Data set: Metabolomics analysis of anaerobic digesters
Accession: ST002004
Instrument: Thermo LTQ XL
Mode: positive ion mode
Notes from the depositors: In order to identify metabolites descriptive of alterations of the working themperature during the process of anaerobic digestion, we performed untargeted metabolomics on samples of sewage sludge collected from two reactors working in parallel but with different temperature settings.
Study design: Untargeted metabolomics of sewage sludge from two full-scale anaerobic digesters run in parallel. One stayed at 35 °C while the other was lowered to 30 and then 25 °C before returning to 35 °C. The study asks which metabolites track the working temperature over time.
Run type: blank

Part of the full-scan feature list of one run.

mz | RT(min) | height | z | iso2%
175.001 | 8.65 | 1.8e4 | - | -
214.084 | 8.65 | 1.0e4 | - | -
193.144 | 8.65 | 8.1e3 | - | -
286.107 | 8.66 | 4.3e4 | - | -
200.027 | 8.66 | 1.6e4 | - | -
243.287 | 8.66 | 9.5e3 | - | -
59.059 | 8.68 | 2.1e4 | - | -
254.157 | 8.68 | 1.7e4 | - | -
222.152 | 8.68 | 1.1e4 | - | -
266.178 | 8.68 | 1.1e4 | - | -
120.966 | 8.69 | 2.3e4 | - | -
339.373 | 8.69 | 9.5e3 | - | -
158.996 | 8.71 | 3.4e5 | 1 | -
289.113 | 8.71 | 2.1e4 | - | -
194.917 | 8.71 | 1.1e4 | - | -
269.097 | 8.71 | 1.1e4 | - | -
368.104 | 8.71 | 1.0e4 | - | -
286.134 | 8.71 | 8.5e3 | - | -
241.999 | 8.71 | 8.3e3 | - | -
288.121 | 8.72 | 1.6e4 | - | -
252.938 | 8.72 | 8.9e3 | - | -
195.918 | 8.74 | 1.4e4 | - | -
482.049 | 8.74 | 1.2e4 | - | -
279.159 | 8.75 | 1.2e4 | - | -
150.094 | 8.76 | 1.1e4 | - | -
59.059 | 8.78 | 1.6e4 | - | -
326.067 | 8.79 | 6.3e4 | - | -
98.975 | 8.79 | 3.4e4 | - | -
99.091 | 8.81 | 2.2e4 | - | -
139.991 | 8.81 | 9.7e3 | - | -
139.989 | 8.81 | 8.3e3 | - | -
114.091 | 8.82 | 1.9e4 | - | -
610.177 | 8.82 | 1.3e4 | - | -
288.117 | 8.84 | 3.0e4 | - | -
154.977 | 8.84 | 1.7e4 | - | -
354.058 | 8.84 | 1.1e4 | - | -
479.276 | 8.84 | 8.3e3 | - | -
193.141 | 8.84 | 8.3e3 | - | -
81.988 | 8.85 | 2.6e4 | - | -
166.051 | 8.85 | 1.4e4 | - | -
200.029 | 8.85 | 1.3e4 | - | -
164.107 | 8.87 | 4.6e4 | - | -
200.019 | 8.87 | 2.1e4 | - | -
159.970 | 8.87 | 1.8e4 | - | -
286.183 | 8.87 | 9.7e3 | - | -
202.994 | 8.87 | 9.5e3 | - | -
286.107 | 8.88 | 4.9e4 | - | -
286.099 | 8.88 | 2.8e4 | - | -
158.012 | 8.90 | 1.0e5 | - | -
98.975 | 8.90 | 3.5e4 | - | -
309.098 | 8.90 | 2.0e4 | - | -
288.117 | 8.91 | 3.5e4 | - | -
278.921 | 8.91 | 1.5e4 | - | -
149.023 | 8.91 | 1.3e4 | - | -
286.132 | 8.91 | 1.3e4 | - | -
269.097 | 8.91 | 1.3e4 | - | -
158.987 | 8.91 | 1.2e4 | - | -
286.090 | 8.93 | 1.1e4 | - | -
232.019 | 8.93 | 1.1e4 | - | -
200.996 | 8.94 | 5.4e4 | - | -
286.044 | 8.94 | 9.7e3 | - | -
100.112 | 8.94 | 8.8e3 | - | -
164.080 | 8.96 | 1.0e4 | - | -
482.049 | 8.96 | 9.7e3 | - | -
422.003 | 8.96 | 8.9e3 | - | -
339.373 | 8.97 | 1.4e4 | - | -
196.906 | 8.97 | 1.3e4 | - | -
270.099 | 8.97 | 1.2e4 | - | -
164.140 | 8.97 | 1.0e4 | - | -
222.005 | 8.97 | 8.6e3 | - | -
193.918 | 8.97 | 8.3e3 | - | -
269.101 | 8.99 | 2.1e4 | - | -
167.048 | 8.99 | 9.5e3 | - | -
123.091 | 9.00 | 9.9e4 | - | -
99.091 | 9.00 | 2.7e4 | - | -
104.107 | 9.02 | 1.2e4 | - | -
324.076 | 9.03 | 2.7e4 | - | -
315.964 | 9.03 | 1.1e4 | - | -
267.172 | 9.03 | 1.1e4 | - | -
193.144 | 9.03 | 8.7e3 | - | -
200.018 | 9.05 | 2.4e4 | - | -
176.996 | 9.05 | 1.3e4 | - | -
402.047 | 9.05 | 1.1e4 | - | -
104.992 | 9.06 | 1.8e4 | - | -
130.492 | 9.06 | 1.5e4 | - | -
220.021 | 9.06 | 1.3e4 | - | -
316.001 | 9.06 | 1.2e4 | - | -
240.987 | 9.06 | 1.2e4 | - | -
192.544 | 9.06 | 1.1e4 | - | -
262.042 | 9.06 | 1.0e4 | - | -
243.288 | 9.06 | 9.4e3 | - | -
165.109 | 9.08 | 1.5e5 | 1 | 6
136.940 | 9.08 | 1.1e5 | - | -
158.012 | 9.08 | 1.0e5 | - | -
166.106 | 9.08 | 9.7e4 | 1 | -
196.918 | 9.08 | 7.6e4 | - | -
162.989 | 9.08 | 1.2e4 | - | -
194.917 | 9.08 | 9.2e3 | - | -
286.099 | 9.09 | 3.0e4 | - | -
81.988 | 9.09 | 2.0e4 | - | -
